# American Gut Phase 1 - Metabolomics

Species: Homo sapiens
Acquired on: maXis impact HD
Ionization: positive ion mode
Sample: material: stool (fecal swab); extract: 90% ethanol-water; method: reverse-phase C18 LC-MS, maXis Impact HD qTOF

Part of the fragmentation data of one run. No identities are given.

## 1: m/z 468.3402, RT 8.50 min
(133.0855; 56); (135.1215; 73); (159.0971; 53); (177.1098; 66); (219.1731; 46); (231.1592; 46); (243.2948; 58); (276.1246; 56); (284.8140; 51); (351.3573; 46); (415.3617; 86); (451.0855; 53); (466.3039; 94); (466.5390; 1000)

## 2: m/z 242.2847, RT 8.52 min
(85.1026; 123); (113.1352; 24); (137.0970; 17); (141.0579; 14); (209.1902; 21); (227.9687; 17); (242.2857; 1000)

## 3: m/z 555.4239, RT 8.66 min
(86.0974; 65); (109.0976; 82); (117.0549; 82); (117.0928; 65); (133.0804; 48); (174.1254; 57); (175.1074; 69); (183.2136; 53); (190.8994; 82); (223.0491; 52); (227.0106; 48); (227.1966; 107); (228.2100; 69); (233.1736; 53); (282.2848; 55); (327.1978; 50); (501.2838; 67); (549.4061; 53); (552.3942; 55); (552.5183; 65); (553.4181; 74); (555.4244; 1000)

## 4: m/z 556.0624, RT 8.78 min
(81.0304; 176); (108.0840; 198); (117.0905; 708); (175.1308; 356); (176.1331; 115); (186.1246; 340); (191.9272; 125); (215.1431; 167); (233.1754; 456); (244.1623; 179); (257.0055; 122); (273.1832; 204); (283.2892; 146); (291.2193; 115); (349.2788; 149); (388.7756; 137); (553.3039; 155); (553.3502; 292); (553.4067; 1000); (553.8437; 182); (553.8717; 155); (554.4138; 583)

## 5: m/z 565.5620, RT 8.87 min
(81.0313; 235); (117.0886; 283); (118.0983; 125); (177.1103; 113); (191.1763; 107); (227.8139; 113); (233.1768; 128); (244.1706; 134); (261.1649; 137); (273.1953; 122); (281.2986; 198); (282.2784; 1000); (283.2838; 168); (285.2936; 107); (299.3033; 152); (310.3079; 655); (311.3139; 430); (327.3352; 198); (561.3303; 104); (562.3073; 159); (563.3740; 116); (565.5666; 604)

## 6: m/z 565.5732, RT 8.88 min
(81.0287; 110); (117.0938; 108); (230.0719; 96); (233.1765; 93); (247.2504; 99); (247.8314; 177); (256.2698; 125); (267.1787; 119); (281.2979; 96); (282.2804; 646); (283.2839; 311); (302.2078; 163); (309.3287; 343); (310.3096; 1000); (311.1909; 84); (311.3147; 195); (337.1728; 96); (428.3626; 96); (497.3226; 90); (562.3217; 87); (563.3242; 96); (563.3749; 125)

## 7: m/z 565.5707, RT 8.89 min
(81.0301; 439); (117.0916; 432); (133.1036; 122); (146.1131; 181); (168.8882; 139); (185.1190; 226); (186.1217; 268); (215.1480; 153); (228.2136; 146); (244.1694; 129); (274.1869; 143); (282.2802; 1000); (283.2654; 188); (283.2963; 122); (291.2213; 185); (299.3069; 380); (309.3253; 258); (310.3075; 550); (311.3132; 275); (313.2779; 143); (409.2698; 153); (563.4011; 185)

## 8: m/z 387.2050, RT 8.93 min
(119.0847; 59); (189.1637; 65); (193.1223; 51); (205.9174; 59); (249.2532; 75); (259.1171; 75); (299.0881; 94); (300.0620; 46); (339.2727; 83); (339.3431; 70); (371.1008; 51); (385.2614; 210); (385.2829; 210); (387.1994; 1000)

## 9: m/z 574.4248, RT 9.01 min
(81.0299; 116); (99.0815; 106); (108.0855; 104); (115.0683; 66); (117.0906; 1000); (171.1398; 76); (175.1283; 446); (194.1510; 101); (215.1446; 258); (233.1758; 289); (244.1676; 152); (255.1724; 68); (279.1994; 94); (281.2982; 66); (307.1124; 78); (324.2924; 78); (324.9578; 109); (429.2888; 94); (458.2785; 71); (561.3622; 76); (571.4164; 119); (572.0356; 111)

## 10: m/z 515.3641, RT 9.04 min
(84.0426; 625); (98.9921; 604); (187.1526; 521); (199.9591; 396); (223.0911; 458); (256.2646; 1000); (267.1723; 666); (371.2372; 500); (469.3201; 396); (475.2844; 396); (477.2229; 521); (512.3112; 396); (512.5013; 625); (513.3601; 416)

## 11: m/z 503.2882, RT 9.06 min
(147.1194; 71); (244.8491; 55); (261.1115; 44); (265.1629; 88); (286.8095; 52); (299.0599; 55); (301.1502; 47); (387.3024; 58); (409.1020; 55); (417.7589; 82); (457.2365; 58); (459.2803; 55); (495.8429; 55); (501.2885; 90); (501.3429; 321); (501.7683; 44); (503.2823; 1000)

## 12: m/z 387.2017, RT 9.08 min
(115.0723; 55); (184.1722; 72); (196.9859; 39); (283.2585; 61); (284.2539; 48); (299.0724; 44); (316.1533; 57); (339.3561; 74); (341.2148; 55); (385.2586; 124); (385.3448; 87); (387.1990; 1000)

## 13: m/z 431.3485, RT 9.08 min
(85.1005; 144); (98.9825; 1000); (116.9852; 93); (137.1302; 42); (149.0973; 115); (152.0817; 54); (165.0883; 81); (167.0712; 135); (179.0596; 56); (179.0797; 98); (189.0978; 49); (207.0966; 61); (266.0554; 90); (290.2812; 64); (311.3069; 78); (331.2770; 54); (362.2823; 44); (370.9802; 64); (412.3594; 46); (429.2296; 42); (429.2816; 298); (431.3534; 225)

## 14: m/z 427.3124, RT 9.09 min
(80.9463; 800); (87.0463; 900); (128.0770; 1000); (135.1102; 850); (137.0950; 525); (139.0755; 600); (158.1109; 725); (241.0472; 475); (265.2473; 525); (324.3269; 575); (383.2573; 525); (413.3481; 525); (425.3808; 625)

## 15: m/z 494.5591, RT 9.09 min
(98.9829; 385); (99.0795; 50); (133.0834; 44); (210.0375; 44); (211.1317; 65); (270.2379; 67); (270.2759; 42); (270.3248; 42); (271.2567; 42); (287.1423; 52); (339.2972; 56); (434.3105; 36); (435.2741; 40); (435.3597; 147); (457.3296; 34); (462.3272; 52); (491.3515; 44); (492.4474; 34); (494.5635; 1000)

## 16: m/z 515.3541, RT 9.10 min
(87.0462; 51); (98.9840; 271); (99.0804; 65); (156.1021; 98); (239.0905; 57); (251.0445; 54); (255.2178; 101); (274.2714; 83); (289.8396; 107); (387.2375; 68); (436.3636; 77); (436.8285; 71); (512.5016; 51); (513.3373; 60); (513.4112; 57); (513.4945; 48); (515.3522; 1000)

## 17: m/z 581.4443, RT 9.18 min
(81.0293; 156); (150.0433; 110); (155.0529; 88); (239.1693; 107); (250.1184; 110); (258.2712; 159); (282.2823; 223); (282.3116; 104); (285.2709; 94); (297.2617; 76); (302.7101; 98); (310.3173; 82); (323.3056; 76); (342.3141; 91); (357.0603; 76); (359.1705; 79); (478.3229; 79); (530.3880; 76); (558.0219; 201); (579.2438; 171); (579.5484; 219); (581.4392; 1000)

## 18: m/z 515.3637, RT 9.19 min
(98.9858; 227); (117.0898; 102); (119.0506; 92); (172.9358; 86); (217.1182; 76); (220.1707; 89); (256.2593; 72); (267.1716; 82); (277.2846; 79); (288.1404; 76); (297.2353; 72); (347.2537; 79); (359.0385; 109); (392.3645; 82); (409.2478; 69); (411.2742; 82); (427.2717; 72); (474.0343; 69); (512.3746; 86); (512.5026; 217); (513.3496; 92); (515.3560; 1000)

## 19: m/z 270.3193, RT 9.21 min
(85.1028; 101); (109.0990; 64); (116.9694; 86); (148.0585; 122); (205.0415; 83); (230.2465; 58); (270.3173; 1000)

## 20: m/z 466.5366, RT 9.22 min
(81.0332; 53); (95.0849; 47); (98.9852; 45); (157.0994; 58); (181.1183; 42); (193.9088; 56); (224.0670; 55); (239.1521; 53); (245.0899; 47); (271.2495; 38); (273.2239; 60); (283.0505; 40); (286.1148; 45); (328.2157; 45); (347.2212; 49); (412.3555; 38); (415.3227; 40); (430.3415; 40); (447.1642; 38); (464.1065; 45); (464.2983; 87); (466.5325; 1000)

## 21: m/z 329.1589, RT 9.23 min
(113.0281; 88); (140.9567; 57); (142.1200; 94); (187.1195; 114); (187.2201; 94); (282.2790; 307); (300.1391; 54); (301.9475; 68); (302.9355; 77); (310.3133; 114); (311.3202; 71); (312.1170; 54); (327.1248; 74); (327.2501; 65); (327.3782; 77); (329.1578; 1000)

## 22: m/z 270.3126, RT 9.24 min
(229.1085; 60); (245.3073; 47); (270.3130; 1000)

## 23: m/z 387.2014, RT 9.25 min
(80.9476; 36); (99.0744; 38); (190.8946; 30); (192.0902; 62); (198.0900; 53); (291.2809; 58); (323.3032; 40); (338.3372; 36); (339.3522; 47); (341.1728; 32); (341.2106; 109); (343.1822; 32); (385.2632; 318); (387.1991; 1000)

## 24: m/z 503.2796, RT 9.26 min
(84.0436; 57); (118.9704; 68); (162.9051; 65); (176.1338; 55); (183.1220; 60); (198.0859; 60); (258.9647; 97); (265.2295; 60); (273.1861; 57); (285.0633; 50); (304.1986; 63); (329.8459; 63); (335.1698; 55); (349.2875; 50); (357.1978; 68); (399.2022; 86); (432.3627; 81); (438.3614; 60); (483.3568; 52); (501.3523; 185); (501.7604; 86); (503.2786; 1000)

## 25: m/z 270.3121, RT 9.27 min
(85.1001; 88); (92.0489; 66); (95.0851; 56); (211.1131; 36); (214.1327; 34); (215.1802; 60); (246.1265; 39); (270.3148; 1000)

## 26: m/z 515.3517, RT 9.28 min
(84.0406; 35); (98.9817; 74); (124.0875; 88); (131.0275; 53); (170.1987; 41); (176.9604; 39); (190.8671; 51); (247.8553; 39); (267.1649; 101); (274.2690; 55); (283.2586; 39); (290.8227; 47); (337.9842; 37); (356.2189; 53); (373.2382; 53); (402.7168; 72); (435.3752; 41); (436.3590; 37); (512.3646; 47); (512.4993; 103); (512.8806; 66); (515.3533; 1000)

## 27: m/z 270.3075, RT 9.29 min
(137.1341; 842); (153.0580; 842); (168.0081; 1000); (185.1377; 763); (226.2254; 553)

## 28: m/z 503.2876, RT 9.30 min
(89.0585; 88); (175.1303; 75); (204.1642; 112); (221.0749; 72); (271.9276; 62); (302.0557; 97); (365.1123; 72); (382.2149; 53); (384.1608; 94); (419.1937; 56); (457.3020; 109); (485.4182; 78); (501.2962; 59); (501.3390; 206); (503.2820; 1000)

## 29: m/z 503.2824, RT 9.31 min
(107.9641; 39); (154.0036; 46); (168.0800; 37); (237.1271; 41); (273.9354; 56); (323.1848; 43); (376.9762; 59); (383.3072; 56); (385.8759; 37); (388.3613; 59); (425.2857; 52); (454.1338; 78); (457.2733; 141); (457.6866; 39); (459.3600; 95); (473.7970; 52); (482.5154; 43); (484.9729; 52); (501.2419; 39); (501.3303; 65); (501.3818; 74); (503.2830; 1000)

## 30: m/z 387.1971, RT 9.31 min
(97.0664; 59); (121.0944; 37); (126.0976; 61); (208.9136; 45); (234.2257; 49); (305.2045; 47); (341.1912; 66); (379.3563; 43); (385.2567; 188); (387.1964; 1000)

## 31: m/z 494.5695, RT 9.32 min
(85.1030; 34); (87.0242; 51); (98.9847; 323); (107.0868; 48); (119.0863; 38); (133.0790; 50); (157.1225; 31); (208.9153; 34); (267.1796; 41); (284.8154; 130); (289.0529; 41); (317.1525; 67); (319.0913; 48); (343.0557; 39); (381.1427; 50); (403.8146; 36); (405.2897; 32); (437.1938; 63); (453.7227; 36); (475.4168; 39); (492.5242; 41); (494.5665; 1000)

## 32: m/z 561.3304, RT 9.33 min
(79.0527; 68); (109.1035; 82); (124.0843; 57); (133.1011; 57); (165.2140; 57); (169.1291; 65); (183.0652; 68); (189.1179; 72); (282.2764; 530); (283.2809; 68); (298.3044; 68); (299.3054; 160); (309.3264; 147); (310.2644; 70); (310.3102; 683); (426.2710; 72); (457.2755; 63); (515.3186; 251); (559.2980; 55); (559.3835; 881); (559.5132; 229); (561.3296; 1000)

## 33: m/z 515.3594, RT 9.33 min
(98.9837; 146); (133.0870; 44); (175.1379; 38); (181.9512; 45); (185.9507; 38); (190.8916; 45); (202.1000; 62); (241.2645; 58); (248.9958; 53); (261.2616; 42); (283.2516; 36); (288.2698; 44); (293.1584; 35); (293.2101; 47); (349.1881; 40); (470.3273; 35); (494.4923; 87); (512.4984; 127); (513.3406; 82); (513.3885; 38); (513.5059; 135); (515.3548; 1000)

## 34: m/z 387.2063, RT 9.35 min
(95.0847; 138); (97.0626; 171); (109.0687; 211); (119.0878; 158); (168.0640; 158); (205.1879; 105); (221.0749; 138); (247.1341; 283); (275.2713; 158); (282.2808; 158); (308.2353; 145); (321.3188; 184); (338.3281; 158); (339.3508; 197); (341.1829; 303); (341.3464; 125); (343.2029; 165); (385.2553; 1000); (385.3028; 243)

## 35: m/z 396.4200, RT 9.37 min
(101.0966; 94); (121.1049; 47); (229.0151; 83); (275.1561; 69); (369.1661; 53); (382.1845; 61); (396.4225; 1000)

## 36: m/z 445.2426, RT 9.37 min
(99.1136; 59); (107.9649; 59); (141.1612; 66); (149.0248; 38); (167.0280; 64); (199.0931; 57); (206.8786; 71); (226.0884; 47); (267.1594; 71); (275.0583; 50); (277.0695; 43); (277.9182; 38); (359.0123; 66); (399.2430; 121); (400.2352; 47); (419.9779; 38); (443.2289; 43); (443.2905; 135); (443.3336; 206); (445.2421; 1000)

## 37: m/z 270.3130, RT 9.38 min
(100.0752; 714); (171.0797; 1000); (173.1322; 893); (229.2335; 786); (231.0497; 679)

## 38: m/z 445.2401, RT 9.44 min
(84.0465; 52); (116.0778; 60); (121.1002; 158); (143.0879; 91); (217.0369; 78); (280.1110; 62); (309.0948; 86); (357.2029; 47); (364.2833; 60); (399.2366; 96); (429.3762; 52); (443.2973; 249); (443.3506; 205); (445.2463; 1000)

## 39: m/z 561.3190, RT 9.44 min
(87.0433; 99); (124.0880; 307); (133.0833; 102); (261.1397; 109); (281.2896; 139); (282.2766; 373); (287.2329; 122); (299.3089; 115); (309.3237; 191); (310.3100; 917); (311.3121; 86); (327.3353; 139); (332.1784; 102); (397.0602; 102); (416.3363; 99); (451.2997; 89); (469.2914; 99); (515.3221; 214); (557.4053; 89); (559.3788; 1000); (559.5157; 449); (559.5536; 129)

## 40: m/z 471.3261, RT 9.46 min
(87.0438; 600); (128.0485; 533); (145.0998; 511); (266.1453; 467); (281.1003; 444); (283.1139; 644); (283.2631; 600); (284.7754; 1000); (284.8076; 577); (285.8102; 467); (297.1328; 400); (300.8022; 867); (323.1786; 711); (334.9086; 378); (466.8162; 378); (468.3978; 355); (468.5453; 511); (468.7418; 378); (469.4198; 577); (469.5512; 1000)

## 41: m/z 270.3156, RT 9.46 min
(85.0996; 98); (107.0611; 72); (211.1145; 40); (230.2455; 57); (252.2276; 36); (270.3183; 1000)

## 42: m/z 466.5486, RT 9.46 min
(106.9611; 391); (154.0863; 674); (154.1246; 413); (230.1370; 696); (239.1499; 1000); (242.2838; 717); (244.1037; 565); (244.7363; 522); (255.0886; 391); (280.9760; 435); (282.8197; 674); (295.1429; 478); (335.9657; 652); (337.2009; 478); (382.2187; 631); (397.3054; 696); (403.4030; 696); (424.3413; 544); (449.2567; 391); (450.3491; 500); (451.2446; 500); (464.2939; 391)

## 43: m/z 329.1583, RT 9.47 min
(95.0138; 90); (111.0805; 60); (123.1133; 87); (128.0473; 44); (162.1353; 63); (180.9256; 164); (243.2833; 57); (270.1924; 46); (282.2844; 117); (282.8995; 79); (283.1490; 90); (294.1070; 55); (327.2119; 55); (329.1554; 1000)

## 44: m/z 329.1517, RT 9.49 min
(95.0845; 658); (111.1201; 537); (133.0805; 658); (173.0217; 463); (180.9167; 1000); (256.2493; 537); (282.8969; 610); (293.2261; 414); (310.3084; 610); (327.2143; 683); (327.3328; 585)

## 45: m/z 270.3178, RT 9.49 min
(94.0745; 30); (144.1018; 42); (229.9525; 26); (243.0574; 28); (270.3148; 1000)

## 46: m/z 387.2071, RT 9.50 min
(149.1187; 48); (190.9006; 31); (222.0485; 59); (247.1185; 42); (256.2377; 55); (304.9772; 31); (324.3268; 31); (341.1878; 120); (343.1979; 51); (369.1623; 68); (371.2299; 31); (373.6538; 50); (385.2553; 395); (387.2020; 1000)

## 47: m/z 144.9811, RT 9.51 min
(121.9662; 1000); (131.9612; 121); (144.9809; 287)

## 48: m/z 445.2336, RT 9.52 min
(107.9651; 466); (109.0999; 206); (171.1000; 198); (184.0666; 191); (206.8703; 168); (211.1689; 168); (265.1116; 176); (277.0042; 153); (279.1314; 145); (305.2617; 137); (371.2148; 244); (399.2313; 244); (401.2273; 183); (427.2216; 198); (442.3508; 252); (443.2939; 351); (443.3364; 1000); (443.4639; 176)

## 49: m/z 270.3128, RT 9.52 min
(85.1015; 66); (98.0978; 22); (137.1295; 27); (184.8884; 20); (198.0483; 27); (201.0890; 25); (211.1347; 26); (223.0732; 27); (226.0527; 24); (255.1435; 24); (270.3162; 1000)

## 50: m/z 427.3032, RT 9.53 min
(169.0512; 48); (211.0604; 40); (265.1407; 37); (276.2884; 40); (295.1472; 61); (319.3047; 29); (381.2439; 46); (418.4116; 44); (424.4804; 92); (425.2818; 86); (427.3042; 1000)

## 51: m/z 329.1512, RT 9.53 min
(76.9319; 485); (89.0589; 940); (133.0919; 940); (175.0192; 909); (241.1273; 576); (259.2106; 879); (284.1494; 940); (286.9894; 697); (327.1806; 1000); (327.3824; 697)

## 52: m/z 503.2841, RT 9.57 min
(163.1566; 57); (305.1561; 44); (346.3135; 32); (353.2368; 36); (400.3836; 49); (441.2741; 35); (457.2691; 109); (462.9746; 38); (463.9784; 36); (500.2520; 32); (500.3327; 27); (500.3657; 35); (501.3326; 81); (501.3741; 108); (501.5259; 25); (503.2855; 1000)

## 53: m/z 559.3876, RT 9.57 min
(87.0457; 100); (98.9830; 47); (117.0859; 75); (124.0876; 193); (145.0943; 53); (159.1124; 49); (186.1255; 55); (203.1291; 55); (225.0549; 93); (242.2791; 49); (272.8040; 62); (284.2757; 53); (285.1787; 69); (309.8453; 51); (371.2361; 82); (399.2387; 73); (416.3654; 47); (479.2837; 47); (556.3854; 78); (556.4393; 168); (557.2941; 62); (559.3829; 1000)

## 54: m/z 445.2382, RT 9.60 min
(173.0549; 62); (181.9465; 49); (193.1363; 34); (240.1616; 43); (329.1978; 60); (341.1934; 37); (360.0223; 62); (371.2185; 34); (399.1508; 47); (399.2365; 99); (400.2355; 62); (429.0825; 34); (443.2061; 37); (443.2992; 250); (445.2424; 1000)

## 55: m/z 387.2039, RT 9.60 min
(209.1500; 150); (231.0824; 110); (262.0544; 90); (301.0566; 125); (339.3498; 110); (341.1928; 220); (343.2034; 130); (344.9750; 90); (385.2593; 1000); (385.3643; 130)

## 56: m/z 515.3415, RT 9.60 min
(87.0419; 350); (132.1007; 533); (134.0897; 517); (167.0584; 283); (181.9468; 433); (209.9082; 317); (280.0225; 467); (286.2051; 433); (296.1001; 283); (346.3148; 417); (350.2704; 350); (411.2734; 283); (412.2751; 333); (453.2222; 267); (468.3677; 350); (479.3170; 283); (489.1012; 367); (509.8148; 300); (512.2652; 283); (512.4963; 584); (513.3458; 1000)

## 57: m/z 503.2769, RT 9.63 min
(87.0460; 54); (137.0623; 44); (147.0613; 44); (177.0891; 48); (185.1075; 48); (207.1227; 58); (277.2178; 77); (340.7839; 54); (357.1818; 79); (399.2177; 40); (400.2309; 46); (411.2343; 56); (457.2765; 129); (459.2776; 58); (462.9622; 42); (465.0083; 42); (488.4933; 46); (499.1329; 71); (501.2711; 58); (501.3357; 67); (501.3828; 109); (503.2819; 1000)

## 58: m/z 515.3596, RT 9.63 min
(82.9442; 60); (88.0743; 65); (107.0714; 65); (133.0851; 76); (175.1310; 63); (181.9523; 81); (190.9009; 134); (208.1264; 79); (231.1804; 68); (256.2647; 102); (264.8447; 73); (315.1060; 76); (346.8913; 65); (397.2250; 65); (424.2372; 63); (435.3636; 73); (467.3465; 60); (469.3091; 107); (512.5082; 60); (513.3339; 84); (513.5224; 63); (515.3544; 1000)

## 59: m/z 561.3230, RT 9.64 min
(137.0542; 59); (161.1275; 70); (220.1234; 54); (223.0921; 70); (226.9485; 54); (237.1535; 72); (275.0474; 50); (282.2776; 185); (290.2253; 47); (310.3160; 239); (361.0607; 52); (393.2104; 52); (399.2438; 93); (457.2762; 72); (459.9547; 99); (515.3198; 131); (516.3304; 68); (550.2573; 56); (559.2125; 52); (559.3774; 966); (559.5212; 221); (561.3230; 1000)

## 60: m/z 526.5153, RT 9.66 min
(109.0982; 68); (133.0887; 55); (176.1390; 60); (190.8598; 74); (190.9007; 1000); (191.9006; 115); (203.1800; 88); (206.9223; 52); (208.9154; 101); (221.0068; 82); (240.2726; 58); (253.2743; 74); (270.2828; 77); (437.2050; 55); (464.2689; 60); (508.4995; 142); (509.3937; 82); (521.5097; 82); (523.4166; 110); (523.6040; 79); (524.3234; 58); (524.6054; 66)
